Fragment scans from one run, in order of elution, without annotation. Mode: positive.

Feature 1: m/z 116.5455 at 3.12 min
{"msms": [[79.061, 100.00], [105.036, 83.35], [112.392, 15.28], [113.963, 75.00]]}

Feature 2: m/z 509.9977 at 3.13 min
{"msms": [[133.098, 32.08], [150.968, 29.59], [251.091, 33.64], [291.934, 33.03], [314.066, 33.96], [321.933, 35.82], [341.232, 28.66], [389.901, 33.96], [397.915, 28.98], [490.844, 30.52], [498.208, 31.47], [498.491, 86.91], [507.494, 100.00], [507.999, 42.99]]}

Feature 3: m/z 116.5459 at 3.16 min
{"msms": [[75.029, 54.25], [114.044, 100.00], [114.969, 35.86]]}

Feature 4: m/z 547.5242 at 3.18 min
{"msms": [[133.089, 75.49], [229.925, 52.29], [279.069, 66.89], [286.162, 66.21], [308.911, 82.13], [310.920, 56.30], [314.133, 52.29], [336.918, 58.30], [392.007, 86.77], [424.015, 100.00], [487.039, 58.30], [526.505, 98.00], [545.200, 56.30], [547.516, 54.30]]}

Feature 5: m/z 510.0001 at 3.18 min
{"msms": [[133.065, 22.13], [175.994, 24.32], [189.035, 28.15], [189.105, 19.95], [248.917, 21.31], [333.178, 31.69], [341.061, 25.42], [376.863, 21.86], [409.126, 21.86], [410.936, 26.78], [433.955, 21.31], [502.496, 24.58], [507.491, 100.00], [507.805, 21.03]]}

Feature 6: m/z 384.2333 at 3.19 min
{"msms": [[89.060, 91.80], [124.082, 9.25], [133.085, 100.00], [134.088, 9.99], [146.097, 7.95], [155.098, 12.39], [177.112, 75.73], [178.110, 7.71], [199.128, 10.17], [221.141, 19.48], [227.045, 9.56], [239.143, 8.63], [283.184, 12.83], [327.202, 8.20]]}

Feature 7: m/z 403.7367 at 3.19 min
{"msms": [[89.061, 99.39], [133.085, 100.00], [144.077, 26.67], [177.112, 58.04], [178.112, 13.96], [210.112, 22.52], [221.144, 15.58], [232.125, 24.74], [240.107, 17.65], [381.196, 33.39], [381.693, 15.18], [392.754, 13.64], [395.226, 85.65], [395.724, 38.00]]}

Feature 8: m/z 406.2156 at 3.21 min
{"msms": [[89.062, 4.31], [133.092, 7.86], [134.091, 4.37], [177.111, 5.64], [188.103, 4.79], [232.124, 4.31], [283.176, 3.31], [287.148, 4.61], [351.367, 3.31], [374.107, 3.91], [388.885, 5.79], [395.728, 3.52], [404.711, 4.49], [406.217, 100.00]]}

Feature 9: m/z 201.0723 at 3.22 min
{"msms": [[109.102, 3.35], [114.039, 7.30], [159.965, 3.62], [163.996, 5.40], [183.149, 10.81], [191.127, 1.03], [201.074, 100.00]]}

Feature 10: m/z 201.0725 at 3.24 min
{"msms": [[136.942, 1.72], [142.126, 9.10], [175.080, 8.14], [183.146, 16.56], [184.837, 7.66], [185.155, 8.43], [187.031, 6.61], [201.072, 100.00]]}

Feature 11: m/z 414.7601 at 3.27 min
{"msms": [[87.042, 20.39], [89.060, 52.00], [90.069, 21.45], [133.087, 68.16], [177.111, 100.00], [179.127, 21.23], [221.138, 47.97], [236.011, 26.12], [243.946, 25.68], [266.171, 19.75], [368.880, 29.71], [369.387, 27.17], [370.996, 19.75], [406.246, 33.54]]}

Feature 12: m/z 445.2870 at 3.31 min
{"msms": [[89.059, 52.10], [133.083, 66.85], [177.115, 100.00], [188.103, 29.00], [199.096, 24.82], [207.136, 24.82], [210.114, 26.78], [217.112, 24.82], [218.095, 24.82], [221.134, 38.09], [428.275, 48.66], [428.754, 27.51], [439.250, 80.32], [439.744, 33.67]]}

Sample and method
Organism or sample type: Homo sapiens
MS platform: maXis
Clinical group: healthy
Material: facial skin swab
Method: C18 reverse phase, ESI positive, maXis
Extract: ethanol-water 1:1
Title: Shiseido skin samples
Tags: skin, beauty products
Repository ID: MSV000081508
